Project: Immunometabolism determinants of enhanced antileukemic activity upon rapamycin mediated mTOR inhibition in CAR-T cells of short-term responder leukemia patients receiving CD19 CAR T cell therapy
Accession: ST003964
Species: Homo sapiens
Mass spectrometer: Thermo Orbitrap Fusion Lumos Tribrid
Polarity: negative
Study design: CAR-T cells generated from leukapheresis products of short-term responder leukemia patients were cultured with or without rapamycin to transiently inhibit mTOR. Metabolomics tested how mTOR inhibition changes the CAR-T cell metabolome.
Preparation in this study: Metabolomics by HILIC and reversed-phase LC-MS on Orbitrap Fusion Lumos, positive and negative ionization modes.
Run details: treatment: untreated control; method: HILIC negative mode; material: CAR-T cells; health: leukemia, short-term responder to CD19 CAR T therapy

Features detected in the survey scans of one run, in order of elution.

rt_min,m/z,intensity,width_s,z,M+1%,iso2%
1.61,243.0097,4.9e5,340,1,6,-
1.61,134.8947,4.5e5,16,-,-,-
1.61,215.1652,2.1e5,3,-,-,-
1.61,167.0201,2.0e5,4,-,-,-
1.61,213.1132,1.1e5,4,-,-,-
1.61,182.0459,7.8e4,4,-,-,-
1.61,158.9465,7.6e4,16,-,-,-
1.61,182.9972,4.9e4,16,-,-,-
1.61,372.1665,4.8e4,14,-,-,-
1.61,166.0986,4.8e4,6,-,-,-
1.62,157.0871,3.9e5,5,1,9,-
1.62,273.1273,3.4e5,9,2,33,-
1.62,253.1446,2.8e5,4,1,16,-
1.62,209.1547,2.0e5,4,-,-,-
1.62,315.2541,1.1e5,4,-,-,-
1.63,245.9837,5.1e5,352,-,-,-
1.63,201.1497,1.6e5,3,-,-,-
1.63,116.0099,1.1e5,7,-,-,-
1.64,116.9334,7.1e4,3,-,-,-
1.64,122.0248,6.2e4,318,-,-,-
1.64,359.2444,5.5e4,2,-,-,-
1.64,217.0540,4.4e4,3,-,-,-
1.64,287.2231,4.3e4,55,-,-,-
1.65,112.9929,4.3e4,10,-,-,-
1.66,115.0037,5.1e5,24,-,-,-
1.66,228.1605,1.2e5,8,-,-,-
1.66,345.2285,9.5e4,4,-,-,-
1.66,367.0647,4.5e4,9,-,-,-
1.67,225.0077,3.3e5,3,-,-,-
1.67,270.2076,1.4e5,4,-,-,-
1.67,183.1026,1.2e5,9,-,-,-
1.67,226.0073,4.8e4,3,-,-,-
1.67,306.0140,4.2e4,3,-,-,-
1.68,277.1446,9.6e4,7,-,-,-
1.68,360.1303,5.1e4,13,-,-,-
1.68,396.1470,4.6e4,15,-,-,-
1.69,245.8948,9.6e4,10,-,-,-
1.69,410.1627,5.9e4,13,-,-,-
1.70,162.9138,1.6e5,11,-,-,-
1.70,186.9058,1.4e5,12,-,-,-
1.70,187.1340,8.4e4,10,-,-,-
1.70,248.8936,7.0e4,8,-,-,-
1.70,197.0429,6.6e4,17,-,-,-
1.71,124.9840,1.8e5,12,-,-,-
1.71,162.9399,1.3e5,12,-,-,-
1.71,159.8868,8.9e4,14,-,-,-
1.71,188.9040,6.3e4,11,-,-,-
1.72,291.9699,1.5e5,18,-,-,-
1.72,331.2129,9.9e4,5,-,-,-
1.72,293.9433,9.7e4,9,-,-,-
1.72,241.8990,5.4e4,8,-,-,-
1.72,163.9120,4.6e4,13,-,-,-
1.73,243.8994,2.4e5,11,-,-,-
1.74,764.5579,1.1e5,11,1,55,-
1.74,231.9436,1.1e5,11,-,-,-
1.74,165.0864,7.2e4,6,-,-,-
1.74,159.9192,6.1e4,13,-,-,-
1.74,88.0670,4.4e4,8,-,-,-
1.74,256.1918,4.4e4,5,-,-,-
1.75,136.8917,2.0e5,29,-,-,-
1.75,243.9167,7.8e4,17,-,-,-
1.76,371.0599,2.4e5,9,-,-,-
1.77,201.9061,1.7e5,18,-,-,-
1.78,143.9915,3.0e5,19,-,-,-
1.78,372.9720,1.5e5,19,-,-,-
1.78,244.9759,9.4e4,18,-,-,-
1.78,288.9762,8.7e4,78,-,-,-
1.78,773.5359,7.1e4,7,1,65,-
1.79,372.0637,6.3e4,11,-,-,-
1.79,510.3294,4.3e4,3,-,-,-
1.80,485.0002,7.9e4,91,-,-,-
1.82,317.1971,1.4e5,6,-,-,-
1.82,288.0293,4.4e4,10,-,-,-
1.82,171.0121,3.0e5,10,-,-,-
1.82,211.0977,1.1e5,173,-,-,-
1.82,119.9470,9.9e4,21,-,-,-
1.82,225.1497,6.8e4,9,-,-,-
1.82,345.1558,5.0e4,12,-,-,-
1.82,299.9576,4.3e4,40,-,-,-
1.83,214.1448,5.6e4,11,-,-,-
1.84,324.1798,8.4e4,6,-,-,-
1.85,264.1584,6.2e4,5,-,-,-
1.86,278.1529,4.2e4,4,-,-,-
1.87,185.0819,1.4e5,65,-,-,-
1.87,744.5567,6.0e4,55,-,-,-
1.87,283.2460,4.5e4,52,-,-,-
1.87,429.3379,4.4e4,6,-,-,-
1.88,173.1183,4.8e5,10,1,11,-
1.88,243.1602,1.2e5,19,-,-,-
1.88,375.1791,1.1e5,76,-,-,-
1.88,245.1031,8.8e4,134,-,-,-
1.88,78.9591,6.3e4,97,-,-,-
1.88,763.5940,4.7e4,53,-,-,-
1.89,287.9794,3.0e5,35,-,-,-
1.89,341.2698,8.5e4,10,-,-,-
1.89,114.9206,5.2e4,13,-,-,-
1.90,303.1814,2.2e5,6,1,16,-
1.90,427.3220,7.6e4,6,-,-,-
1.90,237.0915,7.0e4,67,-,-,-
1.92,288.9885,1.3e5,15,-,-,-
1.92,114.9203,5.3e4,3,-,-,-
1.93,285.2074,1.2e5,18,-,-,-
1.93,94.9950,5.4e4,85,-,-,-
1.94,187.0612,5.2e4,75,-,-,-
1.94,257.2121,4.3e4,16,-,-,-
1.95,288.0096,1.1e5,9,-,-,-
1.95,158.9464,7.6e4,14,-,-,-
1.95,112.9925,4.4e4,3,-,-,-
1.95,135.0506,4.3e4,41,-,-,-
1.96,271.9630,9.3e4,79,-,-,-
1.96,241.0726,6.7e4,9,-,-,-
1.96,269.1314,4.7e4,6,-,-,-
1.96,288.0292,4.4e4,5,-,-,-
1.97,135.0451,1.6e5,15,-,-,-
1.97,185.9624,6.1e4,187,-,-,-
1.97,255.1237,5.4e4,73,-,-,-
1.98,143.0714,4.2e5,15,-,-,-
1.98,114.0656,1.2e5,7,-,-,-
1.98,131.0725,1.0e5,3,-,-,-
1.98,116.9724,9.6e4,75,-,-,-
1.98,141.8948,8.9e4,91,-,-,-
1.98,92.9281,5.0e4,45,-,-,-
1.98,198.1135,4.9e4,19,-,-,-
1.99,214.0792,1.1e5,7,-,-,-
1.99,114.9205,4.7e4,3,-,-,-
1.99,246.9841,4.6e4,44,-,-,-
2.00,221.8005,6.9e4,16,-,-,-
2.00,222.0772,4.4e4,76,-,-,-
2.00,116.9327,1.1e5,15,-,-,-
2.00,361.0568,4.6e4,6,-,-,-
2.01,761.5828,2.0e5,86,1,50,-
2.01,163.0612,9.9e4,13,-,-,-
2.01,264.9402,7.0e4,101,-,-,-
2.02,271.1915,1.2e5,15,-,-,-
2.02,243.1966,5.4e4,24,-,-,-
2.02,114.9204,4.3e4,7,-,-,-
2.03,112.9809,9.2e4,7,-,-,-
2.03,116.9237,7.5e4,6,-,-,-
2.05,333.1112,2.8e5,11,1,17,30
2.05,289.1656,2.6e5,8,-,-,-
2.05,283.1553,4.4e4,20,-,-,-
2.06,158.9313,6.5e4,12,-,-,-
2.06,302.0098,4.9e4,8,-,-,-
2.06,333.1558,4.5e4,24,-,-,-
2.07,102.0197,1.2e5,47,-,-,-
2.07,116.9327,1.2e5,3,-,-,-
2.07,225.7960,4.3e4,5,-,-,-
2.09,263.0231,9.3e4,13,-,-,-
2.09,229.1810,4.5e4,30,-,-,-
2.10,159.1027,1.6e5,20,-,-,-
2.10,264.9508,4.6e4,50,-,-,-
2.10,158.0612,4.3e4,2,-,-,-
2.10,144.9918,4.2e4,6,-,-,-
2.10,114.9206,4.2e4,6,-,-,-
2.13,112.9899,1.2e5,7,-,-,-
2.13,337.2363,9.0e4,80,-,-,-
2.14,256.9611,1.1e5,70,-,-,-
2.14,238.9129,4.8e4,55,-,-,-
2.15,357.1557,4.1e5,12,1,19,-
2.15,195.0493,2.2e5,33,-,-,-
2.15,160.9354,1.7e5,58,-,-,-
2.15,112.9916,9.9e4,5,-,-,-
2.16,166.0509,2.6e5,11,-,-,-
2.16,432.9538,8.8e4,214,-,-,-
2.16,295.0853,4.5e4,77,-,-,-
2.17,112.9892,1.3e5,6,-,-,-
2.17,116.9327,1.1e5,12,-,-,-
2.17,217.0539,7.5e4,14,-,-,-
2.17,243.1238,6.6e4,35,-,-,-
2.18,133.9918,1.7e5,14,-,-,-
2.18,130.9573,6.0e4,55,-,-,-
2.18,115.0260,5.6e4,82,-,-,-
2.18,120.0203,5.0e4,97,-,-,-
2.20,158.9357,2.1e5,4,-,-,-
2.20,758.5800,1.7e5,5,1,44,-
2.20,698.5592,1.2e5,6,1,46,-
2.20,298.0148,4.5e4,18,-,-,-
2.21,734.5360,5.4e4,5,-,-,-
2.21,111.0452,5.2e4,168,-,-,-
2.21,217.1081,4.8e4,81,-,-,-
2.22,114.9202,5.1e4,8,-,-,-
2.22,96.0091,4.2e4,55,-,-,-
2.23,221.0819,2.7e5,9,1,15,-
2.23,214.1449,2.5e5,9,1,13,-
2.23,171.0663,1.2e5,77,-,-,-
2.23,288.0095,9.0e4,13,-,-,-
2.23,74.0328,4.5e4,25,-,-,-
2.23,112.9991,9.8e4,36,-,-,-
2.23,116.9237,8.8e4,5,-,-,-
2.23,158.9313,6.5e4,5,-,-,-
2.23,225.1133,4.8e4,15,-,-,-
2.24,275.1500,2.5e5,9,1,12,-
2.24,288.0185,9.3e4,330,-,-,-
2.24,249.1860,5.1e4,334,-,-,-
2.25,365.2674,1.6e5,81,-,-,-
2.25,216.8537,9.2e4,92,-,-,-
2.26,145.0506,1.5e5,36,-,-,-
2.26,125.0357,6.3e4,13,-,-,-
2.27,116.9334,1.2e5,8,-,-,-
2.27,241.0720,4.5e4,18,-,-,-
